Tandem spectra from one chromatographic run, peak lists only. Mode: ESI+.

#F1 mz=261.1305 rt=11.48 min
261.1280 (100), 149.1074 (15), 228.1255 (15), 202.1192 (14), 189.1236 (14), 154.0789 (13), 199.0805 (13), 216.1480 (13), 166.1528 (13), 137.0601 (12), 148.0844 (9), 220.1699 (6), 214.2566 (4)

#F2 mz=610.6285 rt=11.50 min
282.2774 (100), 310.3053 (79), 609.0919 (44), 327.3396 (42), 299.3073 (34), 309.3253 (29), 97.0784 (24), 594.0764 (19), 609.0515 (18), 588.9089 (18), 327.2364 (17), 608.7576 (17), 540.9833 (16), 452.2397 (16), 283.2794 (15), 295.1873 (15), 281.2893 (14), 337.9954 (14), 173.0788 (13), 328.3434 (12), 249.0731 (12), 439.0370 (11)

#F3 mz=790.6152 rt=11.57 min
722.6245 (100), 723.6317 (43), 420.2615 (23), 724.6271 (20), 754.1544 (11), 744.3319 (10), 132.9851 (9), 409.1585 (9), 509.3942 (8), 720.4430 (8), 760.6066 (8), 787.8474 (8), 317.1935 (8), 502.0206 (8), 725.6325 (8), 270.9425 (8), 397.2415 (8), 788.6196 (7), 316.0694 (7), 722.7540 (7), 375.2620 (6), 587.5232 (6)

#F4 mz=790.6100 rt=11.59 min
722.6329 (100), 723.6323 (37), 420.2722 (20), 724.6321 (15), 722.5462 (7), 287.1434 (6), 206.0773 (6), 195.0707 (6), 301.2266 (6), 726.6597 (6), 787.6181 (6), 330.1929 (6), 588.4669 (6), 505.3569 (5), 422.2706 (5), 421.2364 (5), 744.5596 (4), 724.2006 (4), 484.1428 (4), 701.5848 (4), 706.0121 (4), 669.5836 (4)

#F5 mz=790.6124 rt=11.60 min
722.6249 (100), 723.6284 (63), 724.6400 (21), 420.2641 (16), 421.2664 (7), 714.5970 (6), 788.6173 (6), 788.0827 (5), 186.0187 (5), 119.9664 (5), 380.2796 (4), 135.0825 (4), 722.5193 (4), 483.3610 (4), 484.9810 (4), 724.5590 (4), 745.5072 (4), 741.8809 (4), 787.4751 (4), 402.2438 (4), 717.4296 (4), 718.3421 (4)

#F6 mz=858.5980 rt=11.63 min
722.6258 (100), 723.6373 (62), 269.2190 (21), 724.6528 (20), 299.2289 (18), 504.2246 (15), 417.2427 (13), 791.4481 (12), 450.3195 (12), 605.2406 (12), 315.0743 (11), 519.2190 (11), 836.0472 (10), 720.8327 (10), 576.3868 (9), 791.5762 (7), 420.2777 (7), 775.6191 (6), 503.1072 (6), 517.9533 (6), 724.1234 (5), 764.3594 (5)

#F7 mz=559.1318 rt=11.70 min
559.1346 (100), 278.1721 (91), 355.1295 (87), 277.0027 (82), 115.9659 (73), 424.9875 (67), 460.2359 (62), 261.1762 (61), 263.1262 (59), 236.9894 (58), 538.3994 (58), 189.0024 (55), 423.1244 (50), 494.1342 (46), 512.9771 (46), 515.3129 (46), 489.0386 (42), 493.0007 (39), 436.6609 (37), 511.3943 (35), 493.3262 (33), 557.2795 (22)

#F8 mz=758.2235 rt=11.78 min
299.0624 (100), 355.0708 (56), 281.0511 (51), 300.0577 (42), 359.0323 (42), 149.0428 (41), 417.0314 (40), 221.0903 (35), 756.4796 (30), 341.0191 (27), 225.0439 (27), 416.0339 (27), 415.0611 (27), 429.0918 (27), 360.0271 (24), 148.9980 (23), 503.1042 (22), 199.0912 (19), 167.0544 (18), 551.0240 (18), 342.0235 (18), 302.1266 (17)

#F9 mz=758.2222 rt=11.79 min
355.0754 (100), 281.0528 (96), 341.0236 (69), 221.0839 (66), 149.0428 (63), 326.9627 (62), 415.0405 (60), 299.0622 (53), 359.0269 (52), 300.0616 (46), 282.0513 (39), 147.0656 (35), 758.2206 (35), 360.0192 (33), 756.4879 (33), 168.0525 (31), 149.0662 (29), 295.0987 (28), 355.0345 (25), 267.0002 (24), 361.0305 (22), 504.1189 (21)

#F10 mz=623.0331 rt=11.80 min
623.0367 (100), 540.0074 (81), 477.9931 (32), 558.0217 (27), 455.9940 (23), 393.9724 (21), 287.9468 (11), 248.9841 (10), 541.0137 (9), 353.9621 (9), 475.9949 (8), 268.9348 (8), 413.9563 (8), 457.9821 (8), 562.5543 (8), 415.9590 (8), 407.3296 (8), 394.9547 (7), 232.9222 (7), 272.9811 (7), 579.3524 (7), 559.0175 (7)

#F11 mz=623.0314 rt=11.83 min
623.0337 (100), 540.0075 (52), 477.9908 (23), 475.9944 (22), 331.9567 (21), 558.0253 (14), 558.0122 (13), 413.9716 (11), 351.9632 (11), 393.9626 (11), 477.0016 (8), 518.0104 (8), 541.0353 (8), 226.9506 (8), 311.9504 (8), 332.9466 (7), 373.9685 (7), 195.7883 (7), 152.9714 (7), 559.0151 (6), 602.0381 (6), 245.9254 (6)

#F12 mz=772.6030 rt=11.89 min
704.6132 (100), 705.6251 (73), 140.1009 (17), 115.9615 (15), 160.9879 (13), 706.6294 (13), 425.0493 (11), 564.5168 (10), 342.2997 (9), 484.3706 (9), 519.1917 (9), 707.6503 (9), 633.1257 (9), 124.0643 (9), 263.0320 (8), 731.0248 (8), 769.3234 (8), 707.6077 (8), 606.9692 (8), 633.3203 (8), 573.4960 (8), 638.5187 (7)

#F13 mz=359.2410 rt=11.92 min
359.2403 (100), 215.9995 (11), 163.0767 (11), 125.9549 (11), 205.0093 (10), 243.1423 (9), 333.1735 (5)

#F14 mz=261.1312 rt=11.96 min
261.1308 (100), 177.0041 (14), 105.0482 (10), 247.1381 (10)

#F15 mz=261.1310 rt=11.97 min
261.1325 (100), 216.1045 (8), 184.0990 (7), 202.8616 (7)

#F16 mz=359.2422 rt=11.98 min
359.2416 (100), 317.0906 (11), 357.2250 (10)

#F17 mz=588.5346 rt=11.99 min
332.2929 (100), 588.5413 (74), 424.1269 (49), 414.9426 (45), 225.9716 (40), 382.9768 (37), 158.9787 (29), 585.2053 (29), 541.4803 (27), 343.8684 (27), 573.0863 (24), 255.0327 (21), 383.2683 (21), 488.9591 (21), 546.9916 (21), 523.9561 (19), 571.4261 (19), 452.1982 (17), 549.0310 (17), 360.3241 (13)

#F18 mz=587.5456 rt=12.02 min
587.5533 (100), 332.2953 (44), 217.0802 (19), 134.0556 (16), 455.8991 (15), 300.2540 (12), 282.0410 (12), 515.2288 (11), 517.3301 (11), 329.8193 (10), 548.1079 (10), 379.9949 (9), 471.3468 (9), 200.0044 (8), 585.2770 (8), 450.9909 (8), 279.0123 (8), 474.2399 (7), 475.9917 (6), 209.0462 (5)

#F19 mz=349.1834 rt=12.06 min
349.1795 (100), 347.1706 (42), 181.0628 (21), 232.9362 (11), 224.1184 (9), 271.9247 (9)

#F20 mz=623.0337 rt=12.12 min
623.0346 (100), 540.0050 (74), 477.9912 (32), 558.0130 (21), 455.9859 (21), 393.9716 (20), 475.9907 (16), 269.9405 (14), 331.9533 (12), 353.9549 (10), 415.9744 (8), 457.9735 (7), 413.9727 (6), 288.9416 (5), 349.9680 (5), 541.0057 (5), 227.9272 (5), 559.0171 (5), 602.0256 (5), 291.9401 (4), 332.9647 (4), 351.9406 (4)

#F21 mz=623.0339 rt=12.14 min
623.0308 (100), 540.0063 (88), 477.9875 (40), 475.9930 (40), 558.0128 (27), 393.9676 (17), 455.9833 (15), 331.9531 (15), 413.9731 (13), 457.9825 (9), 541.0030 (8), 204.9700 (7), 311.9476 (7), 316.9448 (6), 269.9354 (6), 415.9720 (6), 292.9211 (6), 206.9664 (6), 333.9517 (5), 186.9619 (5), 352.9412 (5), 353.9568 (5)

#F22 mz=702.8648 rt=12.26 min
226.9529 (100), 158.9651 (67), 430.9215 (18), 161.1414 (17), 166.1140 (11), 362.9294 (11), 227.9548 (11), 140.0679 (11), 656.2083 (8), 217.0934 (8), 386.9114 (8), 124.0898 (8), 291.9066 (8), 432.9147 (7), 462.9349 (7), 385.0650 (7), 423.1368 (7), 489.2396 (7), 499.1915 (7), 562.8868 (7), 175.9586 (7), 356.8868 (6)

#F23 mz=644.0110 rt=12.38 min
644.0035 (100), 518.1937 (16), 382.7034 (14), 515.9011 (13), 290.9165 (11), 130.9982 (11), 418.7176 (11), 291.1573 (10), 307.0242 (10), 532.6077 (10), 345.0616 (9), 404.7388 (9), 497.7059 (9), 571.2120 (9), 602.0296 (9), 358.9459 (9), 363.0058 (9), 117.9774 (8), 590.9388 (8), 408.8484 (8), 219.9949 (8), 629.1404 (8)

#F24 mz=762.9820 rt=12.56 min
677.9646 (100), 721.9549 (43), 695.9788 (35), 602.0240 (28), 678.9718 (19), 675.9681 (19), 722.9567 (18), 540.0135 (14), 739.9808 (14), 696.9774 (9), 393.9660 (8), 719.9703 (8), 657.9542 (8), 539.9674 (7), 693.9612 (7), 679.9775 (6), 737.9839 (6), 518.0162 (6), 230.8941 (5), 378.9753 (5), 567.9294 (5), 520.0045 (5)

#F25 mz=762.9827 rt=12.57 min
677.9675 (100), 721.9571 (66), 695.9758 (30), 739.9662 (20), 602.0390 (17), 675.9647 (15), 603.0186 (13), 678.9719 (12), 722.9594 (12), 540.0046 (11), 519.9938 (9), 723.9470 (8), 490.8071 (8), 475.9911 (8), 506.1950 (8), 705.9852 (8), 638.1141 (7), 477.9867 (7), 601.9646 (7), 591.9401 (6), 131.9802 (6), 538.0118 (6)

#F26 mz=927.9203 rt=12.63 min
246.8616 (100), 282.8827 (45), 264.8731 (28), 721.9394 (19), 260.8933 (17), 254.8902 (16), 739.9802 (15), 214.9301 (15), 572.0339 (15), 695.9940 (15), 350.0655 (14), 622.0436 (13), 237.9172 (12), 724.0220 (11), 215.8949 (11), 225.8773 (11), 259.8929 (11), 442.8294 (11), 706.0014 (11), 254.8094 (10), 324.9274 (9), 217.8866 (9)

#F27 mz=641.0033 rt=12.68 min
602.0233 (100), 582.0277 (18), 581.9969 (17), 318.9951 (16), 622.0240 (16), 416.4170 (12), 468.1064 (12), 432.8521 (11), 603.9917 (11), 319.9081 (11), 398.8228 (11), 471.2458 (11), 208.8870 (10), 253.9934 (10), 337.8213 (9), 602.9988 (9), 190.8644 (9), 404.9521 (9), 519.9866 (9), 495.1942 (8), 500.7460 (8), 232.9266 (8)

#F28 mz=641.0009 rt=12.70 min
602.0230 (100), 541.0276 (31), 619.9753 (23), 310.0769 (22), 350.8645 (20), 446.2570 (20), 545.3328 (18), 184.9701 (17), 539.9933 (17), 471.1962 (17), 266.9202 (16), 470.1713 (16), 522.7983 (15), 184.9032 (14), 454.7385 (13), 583.6076 (13), 477.9923 (12), 375.7797 (12), 462.6763 (12), 574.9093 (11), 479.7513 (11), 541.6075 (11)

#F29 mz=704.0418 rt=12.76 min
644.0093 (100), 623.0275 (19), 602.0189 (15), 622.0375 (12), 402.8463 (11), 396.9548 (11), 645.0243 (11), 218.9354 (11), 505.3091 (11), 619.9622 (11), 507.6988 (10), 455.9994 (8), 529.6064 (7), 697.9510 (7), 393.9617 (7), 207.0264 (6), 376.7992 (6), 431.7627 (6), 586.6577 (6), 591.8722 (6), 513.9413 (5), 668.3372 (5)

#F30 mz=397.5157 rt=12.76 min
115.9587 (100), 133.9697 (58), 113.9621 (17), 338.9824 (16), 297.9710 (16), 295.9747 (13), 125.9894 (10), 337.9901 (10), 318.9799 (10), 311.0007 (9), 277.9756 (8), 373.9614 (8), 325.9737 (8), 286.9763 (8), 393.9637 (8), 375.9612 (7), 245.9422 (7), 198.9766 (7), 298.9750 (7), 356.9526 (7), 157.9674 (7), 151.9861 (6)

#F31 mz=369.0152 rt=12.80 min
307.0477 (100), 209.8488 (86), 229.9148 (86), 310.9776 (80), 238.9200 (78), 133.9276 (74), 290.9863 (71), 281.9059 (70), 188.9416 (68), 292.8372 (68), 300.9857 (67), 172.9913 (66), 340.2349 (66), 168.1238 (65), 321.8270 (65), 283.8119 (64), 366.3670 (63), 303.0125 (62), 160.9493 (61), 319.8241 (61), 310.9226 (60), 265.0396 (58)

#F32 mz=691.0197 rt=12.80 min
540.0090 (100), 602.0253 (93), 457.9792 (33), 477.9873 (27), 582.0280 (25), 675.9570 (20), 603.0318 (20), 520.0027 (16), 541.0026 (16), 638.9848 (15), 649.0108 (15), 593.9225 (10), 639.9917 (10), 677.9466 (10), 351.9631 (9), 230.9402 (9), 627.5058 (9), 475.9900 (9), 307.9846 (9), 650.0200 (8), 629.9899 (8), 634.9167 (7)

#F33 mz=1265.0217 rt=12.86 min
644.0113 (100), 622.0428 (20), 645.0231 (14), 722.9576 (10), 773.5682 (8), 618.3636 (8), 278.8266 (7), 643.9144 (6), 719.6426 (6), 808.0768 (6), 856.9713 (6), 637.6438 (5), 975.6265 (5), 744.6199 (5), 858.6141 (5), 873.8578 (4), 1134.6212 (4), 1172.4095 (4), 778.2042 (4), 899.6138 (4), 1146.1595 (4), 611.4923 (4)

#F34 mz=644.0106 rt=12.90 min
644.0094 (100), 602.0242 (80), 604.0208 (19), 197.0221 (15), 282.8808 (14), 603.0067 (13), 520.0120 (12), 312.9430 (12), 371.9684 (12), 582.0098 (11), 493.8384 (11), 304.7779 (11), 431.9152 (10), 478.9918 (10), 524.8252 (10), 476.0044 (9), 399.1115 (9), 562.0196 (9), 282.8126 (9), 539.9985 (8), 485.1500 (8), 536.6719 (8)

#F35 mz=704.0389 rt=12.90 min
644.0096 (100), 602.0422 (25), 602.0097 (24), 644.9924 (21), 178.9564 (17), 475.9807 (15), 664.9593 (15), 616.5959 (14), 622.0416 (14), 680.9672 (13), 665.9789 (13), 379.3328 (12), 657.1336 (12), 540.0247 (12), 506.8588 (12), 677.9785 (11), 616.8581 (11), 650.9929 (11), 564.7178 (10), 686.9774 (10), 562.6016 (10), 621.9565 (10)

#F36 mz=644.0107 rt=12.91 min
644.0095 (100), 602.0126 (65), 392.0072 (22), 562.0263 (21), 220.9367 (17), 454.0101 (14), 274.9325 (14), 129.8995 (13), 405.6895 (12), 622.0344 (12), 163.9453 (11), 248.9072 (11), 474.0162 (11), 520.0077 (11), 333.3032 (11), 503.3821 (10), 540.0036 (10), 521.6874 (10), 352.7816 (10), 337.0201 (9), 603.0201 (9), 637.9799 (9)

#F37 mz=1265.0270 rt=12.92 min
644.0079 (100), 644.9993 (16), 711.9239 (13), 857.3731 (13), 273.3152 (10), 236.9072 (10), 843.4619 (10), 617.7166 (9), 620.6194 (9), 772.6146 (9), 623.0337 (9), 696.1903 (9), 282.2086 (8), 622.0276 (8), 910.2857 (7), 755.5580 (7), 580.7103 (7), 626.6217 (6), 951.2222 (6), 879.6914 (6), 339.9005 (6), 632.6870 (6)

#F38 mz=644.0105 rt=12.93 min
644.0129 (100), 602.0342 (33), 622.0394 (23), 455.9901 (20), 503.6674 (20), 433.7224 (20), 517.9893 (19), 434.9546 (19), 568.1039 (19), 409.8515 (18), 639.9173 (17), 561.9947 (16), 291.9423 (16), 312.7687 (16), 577.0474 (15), 416.0474 (15), 475.2466 (15), 496.6947 (14), 345.7602 (13), 370.7670 (13), 415.0231 (13), 325.0630 (12)

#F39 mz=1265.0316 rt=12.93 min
644.0131 (100), 622.0474 (14), 568.8165 (13), 590.6757 (13), 337.9110 (12), 646.0522 (12), 705.9976 (12), 645.0231 (12), 621.3097 (10), 1185.5861 (9), 645.2745 (9), 748.1255 (9), 733.8206 (9), 1087.9010 (8), 594.7621 (8), 644.1479 (8), 933.8779 (7), 846.6519 (7), 486.6910 (7), 711.9500 (7), 871.5046 (7), 623.0305 (7)

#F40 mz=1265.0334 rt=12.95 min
644.0056 (100), 622.0231 (24), 645.0125 (17), 501.4722 (12), 830.3512 (10), 692.6193 (9), 861.0793 (8), 831.0296 (8), 729.9401 (8), 869.4349 (7), 589.2939 (7), 1101.3453 (7), 512.6831 (7), 550.6645 (7), 911.1382 (7), 859.1350 (6), 721.9485 (6), 922.5526 (6), 363.9291 (6), 469.9945 (5), 503.7879 (5), 833.9256 (5)

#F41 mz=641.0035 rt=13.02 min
602.0242 (100), 641.0016 (68), 603.0228 (49), 250.9434 (19), 300.9861 (19), 540.0051 (17), 221.0412 (17), 502.7631 (16), 328.0077 (16), 474.3136 (14), 310.9832 (13), 373.9660 (13), 289.9849 (12), 460.7090 (12), 455.9500 (12), 438.9968 (12), 582.0146 (12), 541.9831 (11), 460.9841 (11), 568.9008 (10), 520.4791 (8), 602.1417 (8)

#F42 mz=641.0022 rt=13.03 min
602.0218 (100), 603.0350 (51), 641.0002 (27), 309.9958 (23), 422.8149 (21), 497.6602 (20), 581.9937 (18), 363.9516 (17), 601.9739 (16), 331.9493 (14), 413.9772 (13), 603.9969 (13), 561.7256 (13), 477.5583 (10)

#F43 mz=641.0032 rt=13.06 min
602.0270 (100), 582.0127 (20), 393.9771 (18), 603.0241 (15), 300.9806 (10), 540.0290 (10), 354.9679 (8), 379.7675 (8), 430.0952 (7), 455.9951 (7), 519.9938 (7), 619.9704 (6), 538.0128 (6), 576.9991 (5), 601.1196 (5), 637.9874 (5), 518.0357 (5), 247.9265 (4), 471.6771 (4), 541.9951 (4), 322.7565 (3)

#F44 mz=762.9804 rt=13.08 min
677.9626 (100), 721.9601 (59), 695.9797 (57), 739.9609 (31), 540.0094 (28), 722.9609 (25), 622.0312 (23), 602.0410 (21), 522.0132 (17), 696.9650 (12), 393.9749 (12), 373.9690 (11), 456.0005 (10), 482.0242 (10), 127.9874 (10), 723.9756 (10), 401.7171 (9), 556.2094 (9), 678.9921 (9), 300.0523 (9), 343.0121 (8), 741.0211 (8)

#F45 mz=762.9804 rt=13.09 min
721.9556 (100), 677.9645 (96), 539.9905 (33), 695.9807 (31), 739.9759 (26), 602.0288 (21), 678.9610 (21), 722.9508 (20), 705.9750 (19), 622.0413 (13), 455.9776 (13), 482.0063 (12), 711.9576 (12), 723.9609 (12), 623.0197 (10), 477.9798 (9), 298.9052 (9), 526.9160 (9), 475.9975 (8), 724.9003 (8), 737.9688 (8), 230.0186 (8)

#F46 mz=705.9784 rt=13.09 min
644.0081 (100), 705.9760 (41), 622.0368 (38), 602.0289 (26), 598.0099 (19), 582.0217 (17), 564.1884 (14), 248.8685 (13), 395.9665 (12), 535.9487 (11), 644.1832 (11), 479.9757 (11), 623.0215 (10), 549.9327 (10), 685.9616 (10), 690.9810 (10), 637.9380 (8), 663.1266 (8), 302.1019 (8), 527.6353 (5), 583.0200 (5), 645.0137 (5)

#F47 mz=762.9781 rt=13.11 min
677.9631 (100), 721.9619 (46), 602.0254 (27), 695.9805 (21), 739.9651 (19), 678.9607 (13), 722.9452 (11), 675.9648 (10), 540.9929 (8), 719.9620 (7), 425.8836 (7), 455.9964 (7), 680.2430 (7), 564.0234 (7), 601.9661 (7), 234.8687 (7), 677.0321 (7), 579.0644 (6), 457.9919 (6), 140.0685 (6), 635.9584 (6), 444.7837 (6)

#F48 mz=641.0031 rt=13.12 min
602.0204 (100), 641.0079 (15), 290.9876 (11), 540.0081 (8), 476.9652 (7), 520.9988 (7), 417.9358 (7), 544.2633 (7), 322.9928 (6), 339.2216 (6), 489.9979 (6), 580.9464 (6), 527.1705 (5), 474.1388 (5), 582.0274 (4)

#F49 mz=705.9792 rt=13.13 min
644.0122 (100), 705.9809 (49), 602.0180 (32), 582.0106 (30), 645.0080 (30), 500.0089 (18), 535.9461 (16), 622.0203 (15), 248.9011 (14), 387.8433 (14), 665.9851 (14), 686.0044 (13), 602.9988 (11), 685.0952 (9), 515.9524 (9), 644.2164 (9), 598.6643 (8), 686.9907 (8), 644.8173 (7), 468.1249 (5), 471.0715 (5), 497.2026 (5)

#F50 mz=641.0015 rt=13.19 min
602.0187 (100), 603.0264 (34), 540.0114 (14), 538.0208 (13), 518.0176 (10), 640.9944 (9), 622.0193 (9), 599.9554 (9), 125.9895 (8), 126.0514 (8), 477.0313 (8), 364.8239 (8), 562.0187 (7), 555.1813 (6), 398.9529 (5), 582.0840 (5), 360.7814 (5), 605.0595 (5), 416.0328 (5), 601.0015 (5), 600.8260 (5), 528.7427 (5)

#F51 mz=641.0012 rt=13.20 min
602.0189 (100), 466.7632 (15), 603.0220 (15), 319.0030 (15), 340.0057 (15), 641.0023 (14), 414.7973 (14), 297.9630 (11), 541.7897 (11), 435.6954 (10), 498.7341 (10), 575.0848 (10), 499.7773 (9), 538.0228 (9), 413.9668 (8), 555.9532 (8), 393.2953 (8), 562.0169 (7), 569.0852 (7), 620.9664 (7), 581.9615 (6), 426.9391 (6)

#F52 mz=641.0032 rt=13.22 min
602.0230 (100), 603.0345 (19), 167.9998 (14), 455.9907 (14), 638.0677 (13), 412.9111 (12), 542.0309 (12), 485.1302 (12), 478.9948 (11), 517.9915 (11), 538.0208 (11), 464.0470 (10), 622.0482 (10), 320.3077 (10), 428.9913 (10), 540.0182 (10), 557.7464 (9), 623.9873 (9), 329.1368 (9), 477.9789 (9), 341.8776 (8), 601.9495 (8)

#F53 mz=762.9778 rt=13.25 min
677.9659 (100), 695.9766 (88), 721.9597 (67), 602.0184 (54), 622.0310 (35), 540.0018 (33), 678.9622 (17), 474.0168 (17), 739.9556 (15), 531.7584 (15), 97.9661 (14), 510.8229 (14), 720.0146 (13), 675.9467 (12), 545.0170 (12), 739.8863 (12), 693.9968 (12), 739.9998 (11), 696.9708 (11), 722.9652 (11), 540.0506 (11), 415.9682 (11)

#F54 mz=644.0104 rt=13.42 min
602.0190 (100), 644.0044 (42), 314.8707 (17), 437.9702 (11), 333.9362 (11), 541.9889 (10), 582.0146 (10), 299.2039 (10), 209.0346 (10), 371.9746 (9), 519.9932 (9), 443.7225 (8), 247.9359 (8), 351.9482 (8), 189.9332 (8), 500.9971 (8), 599.9554 (8), 457.9912 (8), 603.0739 (8), 435.9628 (7), 600.9540 (7), 274.9287 (7)

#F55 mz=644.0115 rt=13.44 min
644.0124 (100), 602.0277 (75), 455.9926 (14), 167.9982 (12), 639.9606 (11), 540.0087 (10), 582.0193 (7), 268.9851 (7), 413.9750 (7), 517.8293 (7), 367.1106 (6), 544.0167 (6), 352.9448 (6), 623.0549 (6), 489.7232 (6), 504.0482 (6), 639.8341 (6), 638.9642 (6), 519.9998 (6), 537.9768 (6), 602.9996 (5), 248.9813 (5)

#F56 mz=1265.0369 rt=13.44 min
644.0142 (100), 645.0034 (15), 592.8453 (10), 635.7648 (10), 775.5803 (10), 596.8077 (10), 621.6215 (9), 803.4766 (9), 612.6951 (8), 437.6541 (7), 610.8282 (7), 531.1672 (7), 951.6105 (7), 622.0093 (6), 879.0188 (5), 821.6033 (5)

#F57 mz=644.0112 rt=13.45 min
644.0116 (100), 602.0212 (41), 393.9706 (14), 582.0125 (14), 603.0248 (14), 518.0016 (11), 639.9754 (10), 352.0558 (9), 583.0563 (8), 387.1769 (8), 354.8820 (7), 522.0535 (7), 334.9442 (7), 537.9946 (7), 540.0200 (7), 333.9756 (7), 413.9793 (6), 607.2296 (6), 622.0230 (6), 638.0182 (6), 436.0566 (6), 268.9245 (6)

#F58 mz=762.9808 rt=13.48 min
677.9608 (100), 721.9372 (64), 602.0210 (56), 695.9667 (50), 739.9545 (43), 696.9662 (19), 719.9541 (17), 582.0604 (17), 497.7497 (15), 540.0059 (15), 705.9918 (14), 722.0004 (14), 638.9555 (14), 464.9327 (13), 679.9455 (13), 403.8754 (13), 622.0526 (12), 413.9568 (12), 504.6673 (11), 638.6515 (11), 544.0244 (11), 522.9177 (10)

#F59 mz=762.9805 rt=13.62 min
677.9673 (100), 721.9597 (71), 678.9730 (36), 695.9886 (28), 602.0214 (24), 477.9950 (22), 374.9458 (16), 722.9612 (16), 679.9924 (16), 705.9710 (15), 693.9680 (14), 701.9595 (13), 455.9869 (13), 353.9507 (12), 289.9753 (12), 675.9808 (12), 713.3047 (12), 719.9489 (12), 469.1818 (11), 739.9565 (11), 357.9842 (11), 518.0188 (11)

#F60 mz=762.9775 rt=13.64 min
677.9731 (100), 721.9425 (85), 695.9844 (41), 622.0264 (30), 602.0635 (24), 675.9547 (20), 140.0764 (18), 678.9818 (17), 539.9991 (15), 478.8091 (14), 534.9274 (14), 414.9608 (14), 601.6973 (14), 477.9948 (13), 679.0605 (13), 719.9638 (12), 473.0720 (11), 485.9670 (11), 598.7134 (11), 681.9478 (11), 722.9573 (11), 601.9321 (10)

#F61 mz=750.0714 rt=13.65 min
129.0505 (100), 705.9789 (57), 602.0341 (27), 695.9603 (24), 685.9622 (20), 130.0526 (18), 711.9310 (17), 671.9186 (17), 192.9029 (14), 501.9978 (13), 729.9553 (13), 707.9744 (13), 685.9949 (13), 601.8969 (12), 647.9225 (12), 445.8994 (11), 635.9618 (11), 515.8534 (11), 130.0826 (10), 540.0056 (10), 709.9195 (10), 622.0364 (9)

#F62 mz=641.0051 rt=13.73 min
602.0187 (100), 603.0240 (16), 597.9889 (8), 540.0412 (7), 305.9927 (7), 481.8976 (7), 485.8610 (7), 518.8864 (7), 540.0095 (7), 499.9505 (7), 233.9697 (7), 362.8352 (6), 336.1654 (6), 549.7612 (6), 622.0497 (5), 582.0317 (5), 616.8728 (5), 394.8395 (5), 541.0181 (5), 353.7494 (5), 563.0083 (5), 472.8851 (4)

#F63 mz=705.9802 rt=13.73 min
644.0122 (100), 705.9849 (53), 602.0223 (39), 645.0116 (23), 582.0000 (16), 294.9939 (14), 603.0275 (14), 704.0010 (10), 476.9812 (9), 478.9610 (9), 561.9971 (8), 320.0723 (8), 604.9991 (8), 584.9091 (7), 685.9691 (7), 665.9778 (7), 619.9889 (6), 584.8738 (5), 306.9425 (5), 622.0182 (5)

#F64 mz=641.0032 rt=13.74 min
602.0210 (100), 582.0503 (14), 603.0295 (14), 518.0025 (11), 379.8661 (11), 455.9925 (10), 417.8383 (9), 371.8320 (9), 602.8401 (9), 641.0009 (8), 204.8916 (8), 488.1387 (8), 541.9376 (8), 622.0306 (7), 310.9330 (6), 582.0102 (6), 603.1136 (6), 539.9932 (6), 606.7162 (5), 603.2797 (4), 477.9767 (4), 602.5946 (4)

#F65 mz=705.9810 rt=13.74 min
644.0181 (100), 705.9830 (77), 602.0195 (48), 685.9722 (35), 622.0355 (25), 645.0166 (24), 603.0375 (21), 540.0111 (19), 310.0940 (18), 611.9912 (17), 657.9810 (16), 582.0121 (15), 535.9601 (15), 601.9657 (12), 573.8681 (11), 686.9893 (11), 646.0135 (11), 555.9618 (11), 504.1676 (10), 687.9778 (10), 538.0131 (10), 477.9907 (9)

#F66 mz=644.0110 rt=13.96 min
644.0104 (100), 602.0247 (92), 582.0182 (14), 519.0074 (12), 441.9196 (11), 515.6885 (11), 637.9794 (10), 603.0345 (10), 290.9240 (9), 538.0251 (9), 517.9067 (9), 425.6830 (9), 602.2178 (8), 470.7719 (8), 453.9794 (8), 622.0563 (8), 619.9771 (8), 291.9519 (7), 351.9689 (7), 539.9656 (7), 373.9690 (6), 639.9942 (6)

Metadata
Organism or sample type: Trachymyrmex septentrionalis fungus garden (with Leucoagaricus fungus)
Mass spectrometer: maXis
Sample: setting: New York (colony collection site); method: UPLC C18 reversed phase, maXis Q-TOF, ESI positive; latitude and longitude as deposited: 40.89 N, 72.82 W; health: healthy; material: fungus garden; extract: dichloromethane-methanol 2:1
Dataset: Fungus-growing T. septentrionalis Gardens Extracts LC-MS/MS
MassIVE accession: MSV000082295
